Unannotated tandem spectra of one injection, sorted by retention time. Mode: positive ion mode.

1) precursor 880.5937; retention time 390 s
(577.516 69), (603.594 7), (681.582 5), (765.641 17), (765.672 7)
(796.536 8), (822.568 5), (862.570 17), (863.604 9), (880.594 100)

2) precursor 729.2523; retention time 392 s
(264.267 11), (266.282 8), (282.278 13), (285.248 9), (302.313 12)
(313.271 14), (523.472 20), (548.542 100), (549.538 16), (566.553 65)

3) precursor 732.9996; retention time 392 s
(125.001 6), (184.074 100), (185.077 33), (714.596 8), (730.253 4)

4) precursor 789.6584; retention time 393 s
(184.073 13), (603.533 12), (604.537 100), (605.551 4), (731.604 50)
(789.656 5)

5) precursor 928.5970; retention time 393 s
(184.074 12), (734.568 100), (928.594 21)

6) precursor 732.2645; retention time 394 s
(125.000 4), (184.074 100)

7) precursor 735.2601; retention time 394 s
(86.099 3), (125.001 6), (184.074 100), (185.077 5)

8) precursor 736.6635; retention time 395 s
(125.001 5), (184.074 100), (185.077 48), (186.078 23), (339.290 16)
(398.245 7), (595.506 5), (734.209 7)

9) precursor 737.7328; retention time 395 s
(184.074 100), (185.077 46), (186.078 34), (187.081 5), (339.288 15)
(340.293 15), (398.245 7), (399.247 7), (596.511 8), (735.212 4)

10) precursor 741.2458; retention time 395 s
(95.087 9), (184.073 40), (185.076 12), (186.080 12), (542.529 37)
(560.531 32), (600.506 100), (601.529 67), (681.491 12), (734.565 25)

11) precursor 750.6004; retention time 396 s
(364.261 33), (365.265 43), (366.267 20), (385.274 52), (386.277 100)
(387.280 72), (509.283 6), (608.509 7), (609.514 49), (732.518 8)

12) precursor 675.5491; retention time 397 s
(285.242 100), (286.246 79), (311.258 86), (312.259 95), (364.259 37)
(365.266 40), (390.276 44), (391.280 63), (534.495 93), (657.502 11)

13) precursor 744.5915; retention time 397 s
(184.074 31), (252.269 2), (264.269 14), (534.525 4), (546.524 24)
(548.542 3), (564.534 25), (603.524 7), (726.586 58), (744.588 100)

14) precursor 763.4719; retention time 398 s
(125.000 4), (184.074 100), (185.077 36), (186.078 23), (760.583 3)

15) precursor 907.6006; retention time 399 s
(184.074 3), (287.068 4), (603.534 15), (604.519 53), (604.545 31)
(648.618 6), (648.643 6), (823.580 4), (889.588 16), (907.611 100)

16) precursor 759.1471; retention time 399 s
(124.999 3), (184.074 100), (185.077 13)

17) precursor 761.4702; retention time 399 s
(86.098 4), (125.001 10), (184.074 100), (184.963 5), (185.076 29)
(496.338 3), (759.145 11)

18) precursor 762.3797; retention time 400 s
(125.000 6), (184.074 100), (185.077 25), (186.078 6)

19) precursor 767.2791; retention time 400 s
(184.072 4), (186.074 6), (187.091 6), (625.514 100), (626.520 47)
(760.576 4)

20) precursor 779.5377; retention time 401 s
(184.074 36), (478.327 44), (504.332 16), (504.353 21), (638.527 100)
(760.566 62), (760.598 31), (761.587 74), (762.587 22), (763.592 26)

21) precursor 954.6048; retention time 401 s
(184.073 10), (760.581 100), (954.608 20)

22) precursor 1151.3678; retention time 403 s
(184.074 7), (599.501 3), (723.491 6), (748.577 5), (760.582 78)
(761.587 8), (782.560 100), (783.571 6), (1151.357 22)

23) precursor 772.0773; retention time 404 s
(184.073 100), (185.075 14), (313.272 10), (573.542 19), (575.497 21)
(591.550 24), (723.491 16), (753.603 59), (760.582 73), (761.585 45)

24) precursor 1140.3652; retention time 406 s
(184.073 13), (733.611 6), (734.612 3), (760.579 100), (761.588 11)
(786.595 24), (787.609 4)

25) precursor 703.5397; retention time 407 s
(312.260 10), (313.270 10), (314.274 9), (315.279 5), (390.275 4)
(391.273 3), (392.279 3), (561.520 7), (562.524 71), (703.541 100)

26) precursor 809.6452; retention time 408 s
(146.981 1), (184.074 24), (604.535 1), (626.517 7), (749.507 1)
(750.513 9), (751.546 3), (786.604 1), (791.642 1), (809.646 100)

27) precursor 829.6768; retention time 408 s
(184.073 28), (264.270 7), (465.341 7), (631.625 5), (648.625 4)
(649.624 12), (667.635 3), (771.618 7), (811.677 16), (829.669 100)

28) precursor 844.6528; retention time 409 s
(184.074 12), (786.597 100), (844.650 15)

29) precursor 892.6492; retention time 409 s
(184.073 10), (587.534 8), (588.531 10), (589.544 19), (689.633 6)
(707.589 100), (808.563 5), (834.595 87), (838.579 8), (874.594 6)

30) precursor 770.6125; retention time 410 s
(184.074 5), (262.253 19), (560.537 6), (572.539 35), (574.557 4)
(590.549 40), (608.557 4), (629.538 28), (752.600 100), (770.604 58)

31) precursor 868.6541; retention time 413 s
(184.073 12), (683.595 25), (727.564 5), (810.598 100)

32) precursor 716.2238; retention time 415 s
(325.278 60), (326.273 100), (339.287 36), (340.295 40), (376.268 12)
(377.269 24), (390.270 20), (391.273 22), (574.518 41), (697.603 15)

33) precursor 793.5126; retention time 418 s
(651.536 12), (652.536 100)

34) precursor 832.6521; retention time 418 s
(184.073 13), (774.598 100), (832.653 17)

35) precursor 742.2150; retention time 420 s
(184.071 22), (191.177 6), (278.285 45), (325.275 45), (325.298 27)
(339.290 100), (376.254 17), (379.282 21), (390.277 13), (725.508 23)

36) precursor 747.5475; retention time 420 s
(125.000 6), (184.073 100), (185.076 34), (604.536 6), (605.540 8)
(606.543 24), (745.205 9)

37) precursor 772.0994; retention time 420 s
(184.073 100), (185.076 12), (574.555 5), (592.564 6), (610.573 7)
(628.534 7), (629.541 7), (630.544 45), (736.608 16), (754.616 9)

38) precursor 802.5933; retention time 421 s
(184.073 11), (387.287 5), (390.277 4), (413.305 9), (415.319 6)
(416.293 3), (603.535 6), (661.551 6), (744.588 37), (802.585 100)

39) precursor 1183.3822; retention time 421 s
(614.332 8), (937.112 14), (993.648 10), (1087.338 10), (1120.362 31)
(1120.681 8), (1123.724 9), (1173.265 16), (1177.698 11), (1183.382 100)

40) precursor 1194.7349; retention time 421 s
(937.108 7), (1050.191 8), (1120.360 36), (1120.695 12), (1139.367 7)
(1173.263 10), (1177.710 9), (1183.384 100), (1183.719 29), (1189.061 11)

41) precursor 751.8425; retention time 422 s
(313.275 41), (314.278 67), (315.281 48), (359.258 33), (360.261 37)
(388.293 35), (552.505 51), (553.506 44), (554.513 100), (610.527 68)

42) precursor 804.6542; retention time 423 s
(184.073 15), (746.604 100), (804.651 14)

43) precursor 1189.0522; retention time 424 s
(937.109 10), (993.648 10), (1050.188 11), (1087.335 11), (1120.354 39)
(1120.688 13), (1173.261 13), (1177.711 10), (1183.384 100), (1183.717 24)

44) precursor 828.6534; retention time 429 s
(184.073 12), (630.615 8), (648.623 15), (666.633 12), (770.602 100)
(793.634 4), (810.676 19), (828.648 65)

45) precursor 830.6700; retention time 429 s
(184.073 13), (772.617 100), (830.661 26)

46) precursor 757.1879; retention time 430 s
(264.270 10), (282.276 6), (305.281 7), (490.328 4), (576.570 74)
(577.571 8), (587.537 68), (588.543 12), (594.579 100), (595.591 5)

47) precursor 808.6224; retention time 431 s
(262.254 9), (627.590 14), (628.591 25), (628.615 8), (629.547 11)
(646.612 10), (667.554 12), (749.562 16), (789.636 10), (790.645 100)

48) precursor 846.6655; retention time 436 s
(184.074 13), (661.601 3), (788.615 100), (846.664 17)

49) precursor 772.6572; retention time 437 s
(252.268 3), (264.269 19), (562.554 7), (574.554 38), (576.568 5)
(592.565 42), (610.575 4), (754.617 100)

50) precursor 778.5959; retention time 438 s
(385.274 4), (386.277 8), (387.280 6), (389.305 100), (390.277 40)
(393.294 3), (512.314 7), (637.554 58), (760.561 3)

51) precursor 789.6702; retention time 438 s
(86.098 3), (125.000 7), (184.074 100), (185.077 40), (525.373 3)
(754.618 5), (787.085 15)

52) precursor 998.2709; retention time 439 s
(184.075 8), (341.019 6), (355.070 20), (371.103 22), (429.085 14)
(445.119 14), (503.111 9), (811.665 6), (963.250 7), (998.284 100)

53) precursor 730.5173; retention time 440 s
(339.289 72), (340.293 100), (341.296 60), (390.276 34), (391.280 52)
(392.283 31), (463.299 7), (588.541 13), (589.545 62), (712.549 7)

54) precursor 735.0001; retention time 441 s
(184.073 100), (309.302 18), (339.291 72), (340.294 100), (341.297 84)
(391.280 32), (401.284 21), (589.536 36), (591.548 28), (691.529 49)

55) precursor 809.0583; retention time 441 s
(264.270 10), (266.278 6), (282.278 5), (509.374 5), (603.551 5)
(610.598 7), (628.598 92), (646.610 100), (667.559 7), (790.667 8)

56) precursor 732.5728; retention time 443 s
(339.288 5), (340.292 11), (341.296 14), (342.297 8), (392.284 6)
(393.285 6), (589.550 5), (590.551 7), (591.556 32), (732.569 100)

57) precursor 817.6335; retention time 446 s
(184.073 11), (185.076 4), (186.078 2), (602.578 5), (619.583 2)
(620.592 10), (638.606 10), (782.638 23), (800.651 19), (817.639 100)

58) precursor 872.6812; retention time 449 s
(184.072 15), (687.614 5), (813.680 3), (814.639 100), (872.676 24)

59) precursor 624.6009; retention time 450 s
(59.063 26), (264.270 13), (353.268 14), (547.466 7), (548.527 8)
(588.575 30), (589.548 7), (606.584 29), (607.485 9), (624.604 100)

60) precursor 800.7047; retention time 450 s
(184.074 60), (185.078 9), (262.254 3), (602.582 9), (603.587 11)
(620.594 72), (638.606 100), (765.640 35), (782.642 31), (783.648 23)

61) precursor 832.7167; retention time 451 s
(184.074 16), (264.269 3), (628.596 4), (647.594 6), (773.620 9)
(774.630 100), (790.651 3)

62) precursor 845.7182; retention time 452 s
(184.074 21), (659.591 9), (660.595 97), (666.631 3), (787.664 100)
(828.674 5), (845.707 23)

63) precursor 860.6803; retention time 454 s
(184.073 11), (802.627 100), (860.677 39)

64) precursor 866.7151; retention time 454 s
(59.064 12), (184.074 45), (262.253 5), (264.269 7), (610.591 12)
(628.600 46), (646.609 6), (790.652 100), (808.659 29), (863.917 3)

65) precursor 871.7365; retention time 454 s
(184.073 16), (686.611 11), (813.678 100), (871.727 14)

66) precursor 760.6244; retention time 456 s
(184.074 9), (313.274 54), (339.290 16), (563.539 100), (580.592 14)
(581.549 65), (597.599 9), (598.602 20), (619.562 9), (760.619 86)

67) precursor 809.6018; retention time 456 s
(262.254 9), (263.257 5), (264.269 8), (265.272 5), (611.594 13)
(628.600 9), (629.604 43), (647.613 7), (790.653 5), (791.655 100)

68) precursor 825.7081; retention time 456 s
(184.074 19), (262.253 8), (264.269 6), (610.592 13), (628.600 38)
(646.611 7), (790.651 100), (808.663 57)

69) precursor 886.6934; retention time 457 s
(184.074 13), (828.644 100), (886.687 77)

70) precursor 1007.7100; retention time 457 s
(184.074 12), (813.680 100), (1007.709 22)

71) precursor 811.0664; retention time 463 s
(284.294 4), (612.607 3), (630.615 78), (648.626 100), (792.661 3)

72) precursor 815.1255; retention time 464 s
(125.000 6), (184.073 100), (185.076 30), (796.673 11), (812.062 6)

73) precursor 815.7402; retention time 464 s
(125.000 3), (184.073 100), (185.076 40), (186.077 15), (797.671 10)
(813.064 6)

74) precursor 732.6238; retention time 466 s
(339.289 66), (340.293 100), (341.296 62), (392.291 32), (393.295 51)
(394.298 32), (463.299 7), (590.555 10), (591.561 59), (714.566 8)

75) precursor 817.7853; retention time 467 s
(125.000 6), (184.073 100), (185.076 36), (264.268 7), (590.585 4)
(602.585 22), (620.595 28), (782.647 76), (800.658 35), (815.021 15)

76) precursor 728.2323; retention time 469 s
(59.066 3), (339.285 100), (390.283 38), (587.510 10), (587.539 35)
(711.597 17)

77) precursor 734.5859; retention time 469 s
(340.291 10), (341.295 13), (342.298 7), (393.294 4), (394.299 7)
(395.299 4), (591.560 6), (592.571 10), (593.572 49), (734.584 100)

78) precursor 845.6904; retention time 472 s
(184.073 38), (185.076 13), (186.078 9), (629.605 8), (630.606 19)
(647.616 7), (648.619 25), (660.597 23), (810.668 100), (828.676 67)

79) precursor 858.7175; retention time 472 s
(339.292 9), (630.629 6), (660.635 7), (661.618 28), (673.610 100)
(679.626 24), (679.646 14), (782.632 10), (838.687 10), (841.685 16)

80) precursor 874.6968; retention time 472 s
(184.073 13), (815.696 3), (816.652 100), (874.695 20)

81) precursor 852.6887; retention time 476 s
(184.073 9), (264.268 5), (290.284 3), (604.601 4), (642.613 4)
(654.616 22), (672.627 26), (690.640 3), (834.675 76), (852.680 100)

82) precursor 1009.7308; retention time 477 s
(184.073 10), (815.695 100), (1009.725 26)

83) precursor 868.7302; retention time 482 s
(59.063 10), (184.073 54), (262.252 11), (612.603 11), (630.615 43)
(648.625 6), (792.667 100), (810.677 26), (865.931 3)

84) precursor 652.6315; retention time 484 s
(263.238 9), (353.272 18), (355.285 53), (379.284 100), (381.302 44)
(407.315 6), (547.472 13), (575.501 55), (617.521 7), (634.631 48)

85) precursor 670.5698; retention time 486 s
(203.176 15), (269.226 13), (285.277 16), (287.233 18), (311.240 32)
(341.306 100), (385.270 21), (389.299 14), (635.548 32), (653.551 87)

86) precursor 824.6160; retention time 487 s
(264.268 14), (278.284 11), (465.357 3), (493.386 5), (626.619 15)
(644.630 47), (662.639 6), (683.591 9), (806.681 100), (824.620 9)

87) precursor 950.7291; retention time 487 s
(293.212 12), (467.369 7), (477.392 6), (507.405 7), (521.350 12)
(531.364 10), (561.368 4), (605.471 22), (892.676 10), (950.720 100)

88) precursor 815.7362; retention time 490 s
(125.000 7), (184.073 100), (184.962 5), (618.614 5), (674.612 9)
(780.668 13), (797.685 22), (798.678 9), (813.080 12)

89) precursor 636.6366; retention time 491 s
(59.064 7), (252.264 3), (264.269 31), (282.278 10), (600.615 7)
(618.618 100), (618.667 8), (636.638 42)

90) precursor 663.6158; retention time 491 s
(269.227 11), (270.229 9), (287.237 19), (288.240 17), (341.304 90)
(342.308 100), (361.273 16), (362.276 20), (628.535 56), (646.546 68)

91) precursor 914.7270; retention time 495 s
(184.074 14), (844.673 23), (856.672 100), (914.732 27)

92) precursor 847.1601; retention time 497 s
(125.000 4), (184.074 100), (185.076 26), (186.078 9), (631.622 10)
(649.629 13), (811.682 42), (829.692 20), (843.965 4)

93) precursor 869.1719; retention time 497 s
(184.073 58), (683.596 18), (685.602 17), (807.578 16), (809.604 13)
(844.672 84), (845.677 66), (866.656 100), (867.659 66), (869.173 51)

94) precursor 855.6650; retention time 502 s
(264.268 5), (290.283 7), (640.639 6), (657.635 29), (658.647 23)
(674.643 5), (675.644 33), (820.697 57), (837.697 100), (838.708 38)

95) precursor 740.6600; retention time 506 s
(467.371 100), (551.500 43)

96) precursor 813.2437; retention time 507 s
(252.268 4), (264.268 40), (282.278 5), (614.620 20), (616.636 3)
(632.631 61), (633.634 6), (650.641 8), (794.681 100), (795.685 15)

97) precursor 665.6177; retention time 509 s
(271.242 9), (272.246 7), (289.253 16), (290.257 13), (341.304 99)
(342.309 100), (363.290 16), (364.294 19), (630.553 66), (648.562 33)

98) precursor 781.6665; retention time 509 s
(59.064 6), (321.215 14), (323.228 3), (341.300 3), (377.245 9)
(481.383 4), (482.393 4), (661.507 22), (721.527 64), (781.665 100)

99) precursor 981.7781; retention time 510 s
(280.263 21), (282.280 22), (306.278 21), (308.293 11), (561.523 18)
(585.526 17), (587.538 21), (923.724 49), (964.764 88), (981.775 100)

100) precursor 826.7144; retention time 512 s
(278.285 19), (467.372 56), (493.388 100), (577.518 44), (628.638 12)
(646.644 52), (664.656 26), (791.673 30), (808.698 81), (826.705 91)

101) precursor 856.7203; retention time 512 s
(184.073 5), (658.642 4), (676.656 57), (694.667 100), (856.716 74)

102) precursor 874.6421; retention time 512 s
(184.073 5), (654.667 4), (676.655 6), (677.658 24), (689.639 100)
(694.664 10), (695.666 52), (733.613 4), (857.725 42), (874.642 90)

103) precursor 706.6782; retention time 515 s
(59.063 13), (407.317 13), (409.330 16), (421.331 2), (435.342 8)
(573.482 10), (601.515 13), (630.616 4), (689.570 3), (706.677 100)

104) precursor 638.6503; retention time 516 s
(59.064 18), (339.295 14), (603.540 42), (620.643 11), (638.654 100)

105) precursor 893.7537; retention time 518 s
(59.064 5), (184.074 23), (504.331 10), (708.634 6), (710.611 5)
(834.601 10), (872.705 100), (873.715 21), (876.686 5), (893.751 89)

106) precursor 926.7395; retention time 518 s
(184.073 7), (508.389 9), (599.495 7), (627.444 8), (629.469 10)
(823.546 5), (866.570 11), (866.600 13), (868.704 4), (926.735 100)

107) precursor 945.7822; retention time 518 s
(762.646 14), (825.576 5), (863.653 4), (872.708 6), (873.718 3)
(885.616 5), (886.639 8), (886.732 3), (887.718 32), (945.774 100)

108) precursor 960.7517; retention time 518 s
(277.216 56), (505.352 46), (615.494 97), (787.617 27), (827.645 45)
(872.695 32), (873.699 100), (901.717 32), (902.741 86), (943.715 36)

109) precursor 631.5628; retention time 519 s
(57.073 2), (163.145 8), (187.148 5), (241.211 8), (262.250 11)
(263.259 21), (264.280 2), (287.232 4), (613.533 19), (631.565 100)

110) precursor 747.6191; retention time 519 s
(59.061 15), (184.070 6), (339.307 21), (606.540 100), (606.559 64)
(747.615 54)

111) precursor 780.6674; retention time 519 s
(481.382 11), (493.392 18), (507.404 93), (551.493 8), (551.508 14)
(591.512 6), (591.531 13), (605.562 14), (763.685 8), (780.673 100)

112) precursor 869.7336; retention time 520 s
(184.074 35), (684.618 5), (728.671 11), (846.697 11), (847.682 8)
(848.673 7), (848.699 20), (848.741 4), (849.704 4), (869.734 100)

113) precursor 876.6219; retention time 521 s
(184.074 100), (185.077 39), (186.078 36), (187.082 9), (605.474 4)
(691.653 6), (872.711 11)

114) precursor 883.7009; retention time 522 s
(184.073 15), (711.623 7), (835.610 15), (872.707 100), (873.713 11)
(874.711 14), (875.719 10), (876.715 5), (883.697 10)

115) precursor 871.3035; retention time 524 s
(125.001 7), (184.073 100), (685.605 12), (690.670 61), (708.676 58)
(709.686 13), (846.704 21), (847.701 10), (868.666 16), (869.679 14)

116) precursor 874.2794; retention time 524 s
(125.000 5), (184.073 100), (185.076 20), (870.903 6)

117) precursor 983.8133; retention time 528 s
(184.074 6), (280.263 11), (282.280 13), (308.295 12), (561.523 8)
(587.536 9), (589.552 6), (924.734 8), (925.737 100), (966.785 47)

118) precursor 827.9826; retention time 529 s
(421.338 33), (571.434 34), (601.509 38), (630.614 30), (647.620 29)
(647.646 39), (792.662 58), (792.684 53), (809.681 100), (810.702 40)

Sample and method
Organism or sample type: Mus musculus
Sample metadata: health: diabetic; method: positive ion mode; genotype: db/db diabetic; material: Sciatic Nerve
Project: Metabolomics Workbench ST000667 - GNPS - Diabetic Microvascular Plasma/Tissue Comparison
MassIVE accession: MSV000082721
